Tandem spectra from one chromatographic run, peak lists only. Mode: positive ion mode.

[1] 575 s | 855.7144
mz = { 59.0643,566.5277,580.5472,603.4922,603.5330,604.5037,604.5386,855.7128 };
intensity = { 5.6,1.1,0.7,1.7,19.5,0.7,6.6,100.0 };

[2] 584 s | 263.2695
mz = { 82.9983,86.0976,88.1172,101.0094,101.9501,101.9743,104.9915,114.1243,132.1375,143.0191,143.0347,143.0532,146.1554,162.0088,203.0401,203.0656,203.0845,203.1119,235.0820,245.2313,246.1105,263.2693 };
intensity = { 1.7,13.8,1.7,3.6,3.0,1.1,3.6,1.5,100.0,1.9,1.4,4.6,3.9,2.1,2.9,1.0,1.0,6.3,1.1,3.9,1.1,25.5 };

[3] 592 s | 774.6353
mz = { 165.0904,269.2267,429.3749,453.4316,481.4028,501.4313,599.4946,697.5895,757.6127,774.6394 };
intensity = { 17.4,7.9,7.0,4.6,19.8,2.5,1.0,10.3,100.0,25.9 };

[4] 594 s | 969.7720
mz = { 313.2719,623.5005,624.5060,695.4930,696.5023,886.6765,887.6785,893.6324,925.6702,952.7369,952.7883,966.6546,969.7719 };
intensity = { 0.5,7.0,10.8,0.6,2.6,1.5,22.8,4.6,4.5,2.2,1.0,0.5,100.0 };

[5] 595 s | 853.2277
mz = { 88.1145,537.4801,547.7590,547.7758,548.7693,549.7756,573.4706,573.4909,575.4851,611.8819,612.8837,613.8989,614.9091,844.7435,850.5333,853.2241 };
intensity = { 0.8,4.7,1.9,1.9,26.9,16.5,2.6,0.6,0.6,6.7,19.9,11.7,2.0,0.8,2.4,100.0 };

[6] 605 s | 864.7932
mz = { 59.0640,88.0787,88.1125,100.1133,549.4729,763.5947,782.5508,829.6722,829.7117,847.7239,862.0248,864.7875 };
intensity = { 1.6,1.1,15.1,0.5,0.8,0.7,0.7,0.7,0.6,1.6,0.6,100.0 };

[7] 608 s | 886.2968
mz = { 580.8276,581.8344,582.8375,612.8851,613.8912,614.8934,883.4553,886.2928 };
intensity = { 5.5,54.0,5.7,2.6,31.6,3.0,0.5,100.0 };

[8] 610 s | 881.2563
mz = { 575.7878,576.7827,576.8060,577.8055,578.7880,578.8175,579.8204,580.8212,580.8387,581.8477,582.8405,608.8560,609.8344,609.8696,610.8739,611.8477,611.8698,611.8896,612.8798,627.5290,881.2582 };
intensity = { 2.9,4.2,9.3,16.3,0.7,12.8,7.3,5.9,1.8,1.1,1.4,9.5,1.1,6.1,3.7,0.7,4.7,1.7,4.0,1.5,100.0 };

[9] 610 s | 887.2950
mz = { 59.0622,580.8198,581.8342,582.8362,583.8384,613.8923,614.8932,615.8919,884.4213,887.2980 };
intensity = { 0.7,1.3,13.4,30.3,2.1,7.0,14.8,0.6,0.7,100.0 };

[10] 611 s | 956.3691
mz = { 88.1098,88.1163,102.1278,653.5465,840.6874,896.4918,939.7644,956.3715 };
intensity = { 5.3,1.3,4.6,4.9,1.4,2.9,21.3,100.0 };

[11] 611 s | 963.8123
mz = { 59.0633,876.7466,878.7278,903.7059,903.7513,905.7457,963.8107 };
intensity = { 4.7,0.6,12.8,0.8,1.2,0.9,100.0 };

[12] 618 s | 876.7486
mz = { 429.3712,430.3704,443.3894,549.4813,550.4953,551.4940,575.5024,576.5057,577.5089,578.5172,579.5255,593.4584,601.5230,602.5214,603.5297,604.5374,605.5401,631.5576,859.7582 };
intensity = { 2.8,3.0,10.1,2.7,3.5,4.3,22.6,88.5,100.0,24.6,19.0,3.1,3.9,18.6,33.9,43.1,51.2,3.0,35.4 };

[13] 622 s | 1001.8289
mz = { 100.1134,102.1289,103.1314,626.5244,628.5377,650.5256,652.5419,653.5466,654.5526,655.5609,656.5691,680.5660,702.5477,919.2686,920.2885,984.8116,1001.8337 };
intensity = { 1.5,29.5,1.6,1.0,1.2,1.1,1.9,2.1,2.9,3.5,5.0,2.8,1.6,1.2,4.4,6.6,100.0 };

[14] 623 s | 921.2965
mz = { 611.8762,612.8832,613.8909,614.8946,615.8977,616.9001,617.9037,632.8538,633.8594,921.3029 };
intensity = { 0.5,0.6,3.6,11.9,19.5,17.1,0.7,0.7,0.7,100.0 };

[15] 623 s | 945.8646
mz = { 88.1132,89.1161,616.8959,921.2617,921.3030,942.8689,945.8615 };
intensity = { 10.9,1.4,1.5,0.5,2.2,0.7,100.0 };

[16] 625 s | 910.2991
mz = { 604.8367,605.8405,606.8448,607.8528,608.8577,609.8637,610.8691,611.8774,612.8802,613.8841,910.2999 };
intensity = { 1.1,14.1,19.2,14.6,13.2,11.0,8.3,5.6,3.4,0.8,100.0 };

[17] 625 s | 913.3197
mz = { 607.8537,608.8601,609.8662,610.8726,611.8784,612.8841,613.8898,614.8985,913.3185 };
intensity = { 2.7,26.6,30.4,26.1,17.2,11.2,4.8,0.7,100.0 };

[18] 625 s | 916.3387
mz = { 609.8650,610.8734,611.8773,612.8841,613.8904,614.8939,913.4034,916.3343 };
intensity = { 0.7,9.5,56.3,52.8,29.6,4.1,1.2,100.0 };

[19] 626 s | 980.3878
mz = { 88.1134,281.0565,295.1000,355.0634,369.1249,429.0824,503.1147,604.5117,629.5485,655.5470,695.4894,697.5222,895.7227,898.7158,920.2558,920.2971,920.6811,921.2999,922.3057,945.7914,962.8038,963.7279 };
intensity = { 27.0,6.6,6.0,8.1,4.7,13.8,5.4,3.4,3.5,4.4,6.1,7.3,5.2,4.2,4.6,18.6,10.5,18.6,100.0,4.3,5.7,50.8 };

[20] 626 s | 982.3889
mz = { 88.1127,355.0679,429.0720,697.5187,699.5239,699.5443,725.5472,922.2949,923.3083,924.2865,924.3081,924.3412,982.3871 };
intensity = { 11.4,1.3,1.3,1.9,1.1,1.1,1.9,4.5,7.7,1.2,2.6,1.6,100.0 };

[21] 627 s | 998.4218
mz = { 88.1134,100.1142,101.1118,102.1281,102.1411,371.1023,445.1205,853.7201,913.7202,916.2563,916.3010,929.7631,932.7758,945.4985,998.4180 };
intensity = { 2.8,3.9,1.4,4.0,0.8,1.8,1.2,1.4,1.1,2.4,1.8,1.1,1.4,1.1,100.0 };

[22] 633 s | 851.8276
mz = { 239.2359,265.2518,313.2739,523.4712,524.4736,549.4857,550.4893,551.5019,552.5048,577.5170,578.5201,579.5321,580.5358,605.5475,606.5518,834.7570,849.0688 };
intensity = { 1.3,1.0,1.5,1.0,1.8,14.5,30.5,36.3,63.0,59.8,100.0,15.2,32.2,3.2,8.7,3.6,1.0 };

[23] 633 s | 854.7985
mz = { 550.4819,551.4917,552.4992,553.5101,554.5110,555.5141,577.5123,577.5316,578.5206,579.5248,580.5262,581.5290,582.5203,582.5430,583.5369,583.5602,606.5566,607.5651,608.5542,609.5641,837.7935,854.7922 };
intensity = { 1.1,3.5,7.3,7.6,6.0,2.8,2.2,0.7,7.3,12.1,16.4,13.1,1.8,2.6,1.3,1.1,0.9,0.7,1.0,1.6,0.8,100.0 };

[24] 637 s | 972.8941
mz = { 88.0774,88.1132,887.7480,890.7454,907.6456,914.7715,972.8865 };
intensity = { 0.6,10.7,1.0,0.7,0.7,0.6,100.0 };

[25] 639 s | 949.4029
mz = { 612.8839,613.8916,643.9365,644.9373,645.9467,646.9457,889.7005,949.3977 };
intensity = { 12.1,8.5,1.6,26.9,12.4,1.0,1.1,100.0 };

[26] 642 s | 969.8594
mz = { 59.0635,644.5750,884.7711,887.7473,909.6942,909.7908,911.7954,925.7569,925.7891,933.7350,933.7916,934.8077,952.8312,966.7011,969.8507 };
intensity = { 2.8,0.8,20.2,0.5,0.9,0.9,0.5,0.5,0.8,1.0,0.8,0.6,1.1,0.7,100.0 };

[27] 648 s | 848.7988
mz = { 184.0738,523.5104,537.5245,549.5216,551.5397,561.5190,563.4863,563.5444,575.5024,575.5363,577.5054,577.5558,589.5517,591.5709,603.5448,603.5688,723.3430,761.5845,813.8259,831.7432,831.7776,848.8004 };
intensity = { 1.7,4.0,4.8,27.7,24.1,14.3,2.1,16.8,10.2,41.6,2.7,26.1,18.9,1.7,2.3,2.9,2.6,7.1,1.6,3.0,9.4,100.0 };

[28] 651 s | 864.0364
mz = { 535.5089,536.5101,563.5374,564.5422,577.5173,578.5222,579.5293,589.5544,590.5579,591.5734,592.5773,603.5323,604.5389,605.5413,606.5470,617.5822,618.5896,846.7980 };
intensity = { 1.2,1.8,37.5,76.6,9.8,21.8,1.3,43.3,100.0,1.3,2.5,1.8,4.7,1.1,1.1,1.0,2.5,26.7 };

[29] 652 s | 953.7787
mz = { 102.1274,601.5187,871.7695,953.7752 };
intensity = { 1.0,1.4,100.0,72.6 };

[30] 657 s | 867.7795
mz = { 579.5351,580.5383,867.7884 };
intensity = { 11.8,23.5,100.0 };

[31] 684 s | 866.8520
mz = { 495.4427,523.4739,537.5237,551.5016,565.5540,579.5347,593.5860,607.5690,621.6198,649.6470,849.8279,866.8436 };
intensity = { 1.9,3.4,4.5,3.6,21.0,34.2,100.0,1.8,26.0,4.4,14.7,87.4 };

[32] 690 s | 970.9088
mz = { 573.4979,593.5804,599.5054,601.5165,603.5311,619.5980,621.6137,645.6098,647.6317,655.5641,669.6177,671.6313,673.6493,675.6616,687.6136,697.6442,699.6628,725.6812,845.5457,935.6829,953.8855,970.9056 };
intensity = { 0.9,1.8,0.9,5.8,4.1,5.6,4.0,1.8,21.8,0.9,1.0,6.6,5.9,3.3,0.7,38.0,6.6,2.2,1.1,0.8,22.8,100.0 };

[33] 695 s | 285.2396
mz = { 59.0632,88.1130,138.9659,142.0857,154.1202,165.0034,181.0144,183.9513,184.1017,199.0252,201.1227,203.1013,225.0005,225.0517,239.2031,249.1844,250.1882,267.1931,267.2331,268.1490,268.1972,268.2265 };
intensity = { 11.7,40.6,17.9,30.2,31.5,50.7,100.0,20.6,15.3,12.1,18.1,13.5,10.9,25.8,18.1,25.1,11.9,26.0,27.0,15.2,16.3,13.0 };

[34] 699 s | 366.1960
mz = { 88.1137,102.1282,201.0452,223.0724,223.1139,265.1594,279.0922,279.1874,282.1895,283.1852,283.2085,284.2950,296.9124,305.9500,313.2592,324.1953,331.2219,331.2590,349.1787,349.2514,349.3060,366.1994 };
intensity = { 63.4,2.0,8.8,1.2,2.0,1.3,100.0,1.3,1.4,2.0,1.3,1.7,1.2,2.0,1.1,2.6,1.3,5.0,1.4,4.9,1.9,36.8 };

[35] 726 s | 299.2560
mz = { 59.0641,88.1132,96.9525,130.9380,153.0129,156.1011,180.9782,187.0006,212.1338,217.0798,217.1057,238.9423,243.0636,245.2268,246.2278,257.1495,263.2380,264.2408,281.2480,282.1731,282.2118,282.2764 };
intensity = { 4.6,10.9,10.4,71.6,6.5,5.2,4.6,100.0,4.2,6.5,4.9,7.8,40.5,5.8,3.8,4.2,6.5,5.1,14.6,5.2,4.9,13.1 };

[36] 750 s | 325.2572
mz = { 84.0836,88.1132,139.0142,180.1754,182.1253,196.1010,196.1423,208.1685,222.9731,223.1073,224.1035,224.1349,238.1553,242.1862,264.9877,265.0605,283.1816,307.1888,307.2565,308.1872,308.2033,308.2567 };
intensity = { 6.5,100.0,4.9,13.4,5.3,4.7,5.3,18.2,7.0,16.3,5.6,6.5,15.1,12.3,38.6,10.4,6.3,11.9,9.2,9.9,6.3,17.5 };

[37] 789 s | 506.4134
mz = { 74.0998,88.1131,102.1272,116.1436,251.0943,471.2256,506.4205 };
intensity = { 1.0,19.8,1.5,100.0,1.4,1.3,41.8 };

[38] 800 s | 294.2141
mz = { 88.1131,102.1290,103.1312,113.9512,131.9606,133.0981,157.0476,161.0956,165.0544,174.0079,175.1097,193.1232,203.1060,221.1166,234.0529,235.1696,238.1446,259.1179,259.1534,277.1293,277.1793,277.2189 };
intensity = { 16.0,13.8,7.7,7.9,6.8,6.8,10.1,100.0,8.9,13.2,8.8,5.6,56.4,98.0,10.5,8.1,8.5,16.1,8.3,8.0,61.4,17.2 };

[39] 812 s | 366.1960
mz = { 88.1135,102.1282,201.0451,204.0521,223.1093,279.0934,279.1790,282.1834,313.2528,324.1949,331.2628,331.9517,349.2036,349.2590,349.2892,366.1983 };
intensity = { 59.4,1.3,8.5,1.0,2.6,100.0,1.2,1.9,1.0,1.9,2.9,1.3,1.4,2.3,1.6,32.6 };

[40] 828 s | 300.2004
mz = { 88.1130,89.0616,95.0862,102.1289,116.1429,121.1021,130.9383,133.0859,135.1174,149.1319,177.1121,180.9770,187.0001,240.0150,247.1682,247.2408,265.1793,265.2155,265.2520,283.1780,283.2283,283.2625 };
intensity = { 19.0,7.9,2.8,6.6,2.9,2.3,4.4,10.7,2.7,2.6,4.6,3.2,4.9,2.8,6.8,8.7,13.9,10.3,12.5,100.0,10.3,37.6 };

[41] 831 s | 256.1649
mz = { 59.0527,84.0815,85.0408,88.1129,89.0611,102.0920,105.0333,113.9507,127.0863,133.0858,154.9762,163.0739,177.1115,195.9530,195.9999,214.1516,215.0332,221.1516,238.2248,239.0926,239.1451,239.1974 };
intensity = { 4.8,3.7,2.4,5.2,7.5,3.5,17.8,8.7,9.4,9.7,14.1,50.2,2.3,5.0,4.0,9.4,2.2,2.3,2.3,2.5,100.0,3.5 };

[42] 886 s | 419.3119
mz = { 57.0736,59.0638,71.0875,85.1024,88.1132,89.1180,127.1483,149.0224,167.0331,275.1638,293.1758,314.9654,336.1971,340.9396,358.9480,359.0042,359.0421,384.2888,384.3159,384.3326,402.3448,419.3163 };
intensity = { 3.9,1.9,8.6,6.6,6.1,2.0,7.8,50.9,3.6,11.7,10.0,4.2,2.6,1.9,7.3,1.9,2.4,2.2,4.6,2.2,5.4,100.0 };

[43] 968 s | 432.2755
mz = { 88.1138,89.0608,102.1289,119.0858,133.0853,135.0802,177.1122,221.1344,281.1400,301.1661,327.2013,355.2191,371.2317,371.9589,372.0011,397.2259,397.2972,397.3268,415.2116,415.2543,415.3237,432.2804 };
intensity = { 8.7,3.8,3.2,12.0,7.1,4.8,4.3,0.9,2.4,1.0,1.8,0.9,0.9,1.0,0.8,2.7,5.3,6.0,26.3,45.2,4.0,100.0 };

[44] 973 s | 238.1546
mz = { 84.0832,87.0462,88.1132,98.9761,112.0527,119.0844,137.0337,137.0959,151.0783,154.0605,154.0980,160.0347,165.0908,193.1583,196.1068,196.1431,203.0907,220.0580,220.1398,221.1032,221.1519,238.1523 };
intensity = { 10.6,3.8,100.0,11.0,6.4,3.5,3.6,4.0,4.5,4.9,7.6,4.3,6.3,7.2,9.0,17.4,15.0,5.0,5.9,4.8,45.0,92.3 };

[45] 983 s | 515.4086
mz = { 55.0199,88.1143,101.1128,102.1290,115.0205,116.1453,125.1107,143.0162,272.9521,329.2134,347.2269,357.1400,413.2698,414.2559,414.2754,437.2097,455.0604,455.2217,457.3130,459.2809,498.2610,515.4144 };
intensity = { 2.2,11.6,1.4,4.6,2.1,5.3,1.7,18.9,1.5,26.7,2.2,2.4,4.2,2.2,7.1,6.1,3.4,22.4,1.5,1.3,1.9,100.0 };

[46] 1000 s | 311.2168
mz = { 74.0994,88.1130,139.1135,165.0550,175.1111,195.1717,210.1624,220.1343,221.1167,224.1371,237.1077,238.1523,251.0167,266.1791,275.2005,276.1972,277.1805,293.1577,293.2115,293.2425,294.1783,294.2067 };
intensity = { 6.2,8.7,7.8,6.1,8.3,12.8,5.5,7.7,53.4,7.1,9.7,6.8,10.5,7.7,18.0,32.0,19.9,5.9,38.1,6.2,28.9,100.0 };

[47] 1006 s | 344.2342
mz = { 88.1134,89.0609,98.9849,102.1289,133.0858,152.0609,153.0699,174.9913,177.1114,215.0239,228.0904,233.0368,250.9988,251.0467,291.1925,309.2044,309.2758,327.0078,327.0773,327.2021,327.2527,344.2295 };
intensity = { 8.2,2.4,9.0,1.3,3.8,2.9,2.9,6.8,1.8,5.4,1.6,2.6,8.5,2.8,1.5,3.6,1.0,20.7,100.0,28.3,1.7,26.5 };

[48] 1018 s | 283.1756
mz = { 88.1131,102.9688,114.9610,162.9889,163.0252,171.0238,180.9781,181.9766,196.1438,222.9842,223.0446,223.0789,223.1029,227.0836,238.9707,241.1523,247.1686,247.2405,265.1775,265.2153,265.2547,266.1450 };
intensity = { 16.3,56.7,100.0,33.8,34.2,40.7,10.4,9.7,23.5,11.3,24.8,12.1,14.1,23.1,10.5,10.6,11.6,11.0,27.7,17.5,18.5,9.2 };

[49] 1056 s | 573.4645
mz = { 59.0637,88.1143,415.2646,453.1887,513.2014,538.4764,556.4183,573.4657 };
intensity = { 21.3,0.5,0.7,1.5,1.0,1.0,0.5,100.0 };

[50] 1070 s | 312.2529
mz = { 74.1013,88.1150,109.0632,119.0880,137.0611,137.0940,151.0767,183.0986,211.1442,221.1201,225.1637,239.1479,259.2013,277.1783,277.2161,294.2146,295.1427,295.1775,295.1916,295.2238,295.2732,312.2521 };
intensity = { 5.0,7.2,4.3,3.4,4.3,3.8,3.6,10.1,4.3,11.8,6.3,4.0,10.7,5.8,32.3,6.8,6.8,8.1,8.6,100.0,3.6,39.9 };

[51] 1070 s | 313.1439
mz = { 59.0621,88.1140,91.0556,105.0312,121.0283,121.0614,149.0226,183.0980,187.0311,205.0848,212.1280,239.0724,271.1314,277.2165,278.1776,278.2188,295.2260,296.1602,296.1829,296.2042,296.2264,313.1431 };
intensity = { 7.5,6.6,73.7,2.7,3.3,2.7,100.0,2.3,2.7,29.3,5.5,6.5,3.4,5.7,4.8,5.5,4.4,3.4,2.3,4.0,12.9,73.7 };

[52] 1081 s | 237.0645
mz = { 54.9869,56.9696,88.1144,98.9760,99.0109,136.9247,153.0713,158.9967,159.0334,177.0440,177.9451,195.1080,195.1268,195.9510,202.0724,219.0153,219.0230,219.0503,219.0941,219.1791,219.2129,220.1278 };
intensity = { 4.3,2.9,8.1,100.0,2.4,5.9,4.1,69.2,46.3,2.7,4.8,4.9,3.2,3.6,2.4,6.7,3.0,21.7,12.9,4.3,2.8,3.5 };

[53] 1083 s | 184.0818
mz = { 59.0649,82.0714,82.9987,84.0834,86.0994,98.9786,100.0464,101.0094,101.1074,101.9466,111.0059,119.0206,124.0249,125.0250,125.1058,142.9392,142.9985,143.0155,143.0549,161.0659,166.0965,184.0807 };
intensity = { 3.0,2.4,100.0,8.8,2.4,1.7,8.1,59.0,19.8,1.5,6.5,3.1,72.1,3.9,5.6,4.0,1.8,13.0,53.0,5.5,3.8,37.3 };

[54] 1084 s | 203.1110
mz = { 82.9991,83.9996,95.0869,101.0095,102.0097,102.9696,111.0074,119.0200,123.0822,125.0251,140.0778,143.0184,143.0550,145.0713,151.0742,161.0258,162.0040,168.1001,173.1055,185.0468,186.1131,203.1105 };
intensity = { 95.3,6.2,5.2,100.0,6.3,7.8,7.1,7.5,10.1,5.8,5.5,35.8,94.9,4.0,21.3,6.9,4.0,10.6,12.7,4.1,22.2,60.5 };

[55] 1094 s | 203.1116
mz = { 82.9991,84.0028,101.0090,119.0199,123.0802,125.0280,143.0186,143.0345,143.0554,143.9959,151.0750,159.0924,161.0669,161.0929,162.0067,168.1021,173.1034,185.0494,185.0841,186.0813,186.1121,203.1131 };
intensity = { 100.0,5.6,93.7,4.6,9.5,6.0,32.0,11.3,99.5,4.6,11.7,5.5,9.7,5.9,4.5,8.9,5.7,6.6,7.0,8.3,21.4,45.7 };

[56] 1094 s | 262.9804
mz = { 82.9991,86.1002,98.9790,101.0095,101.9726,102.9681,104.9935,119.0213,132.1393,143.0184,143.0555,161.0315,161.0655,162.0047,179.0480,180.0820,180.9775,203.0354,203.0755,203.1130,221.0992,262.9801 };
intensity = { 37.3,4.4,5.5,69.0,2.5,4.8,28.9,3.3,26.6,60.0,100.0,2.9,6.7,9.5,5.5,2.8,8.4,10.4,60.6,67.1,4.8,60.4 };

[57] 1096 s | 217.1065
mz = { 54.9872,59.0639,97.9915,98.9756,111.0443,115.9594,129.0672,133.9799,155.0678,157.0127,158.0117,164.0757,173.0813,174.9320,175.1159,175.9833,180.9807,182.0832,198.9790,200.1008,200.1306,217.1036 };
intensity = { 3.4,14.2,4.0,59.1,2.4,4.6,4.4,2.6,4.8,19.1,37.6,2.8,11.8,2.5,2.9,6.1,3.0,3.0,2.8,7.6,11.8,100.0 };

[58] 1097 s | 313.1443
mz = { 59.0642,59.0706,88.1071,91.0556,121.0300,149.0222,205.0849,212.0609,212.1331,226.1515,234.9158,239.0694,253.0217,271.1798,271.9348,277.1554,277.2091,278.2242,295.2250,296.1872,296.2308,313.1430 };
intensity = { 4.3,1.9,1.8,75.6,4.3,100.0,32.1,3.2,4.2,2.1,1.9,5.2,1.9,2.3,3.5,2.4,2.8,3.4,1.9,2.5,15.4,56.8 };

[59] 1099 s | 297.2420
mz = { 59.0632,98.9764,121.0982,149.0238,154.0992,169.1216,195.9558,196.0973,196.1446,210.1605,214.1544,214.9536,236.9473,237.0051,243.2095,255.1354,260.9605,261.2180,279.2296,280.1628,280.2292,281.0479 };
intensity = { 31.5,18.1,21.5,23.0,25.4,18.2,25.0,26.0,17.3,32.1,25.7,59.6,20.0,23.5,18.8,20.8,18.4,32.1,100.0,30.5,32.7,42.5 };

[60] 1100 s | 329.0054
mz = { 59.0655,80.9738,88.1110,98.9845,104.9909,162.9285,165.0402,174.9892,176.9854,251.0031,252.9960,256.9679,269.0031,269.0772,276.2101,294.2107,310.9424,312.1675,312.1903,312.2240,312.3324,329.0065 };
intensity = { 12.5,6.4,9.6,79.9,5.8,10.6,8.8,29.0,22.7,21.6,39.8,6.7,7.8,11.2,11.1,18.8,5.2,8.4,10.2,18.6,17.3,100.0 };

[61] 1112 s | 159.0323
mz = { 54.9886,55.0225,56.9675,67.0579,71.9542,81.0716,95.0871,97.0656,98.9761,99.0102,99.9799,116.9874,141.0558,141.0906,159.0333 };
intensity = { 12.1,1.6,2.5,1.3,4.5,1.2,1.4,7.1,100.0,1.1,1.9,1.2,1.0,11.2,6.3 };

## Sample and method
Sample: run type: pooled QC
Data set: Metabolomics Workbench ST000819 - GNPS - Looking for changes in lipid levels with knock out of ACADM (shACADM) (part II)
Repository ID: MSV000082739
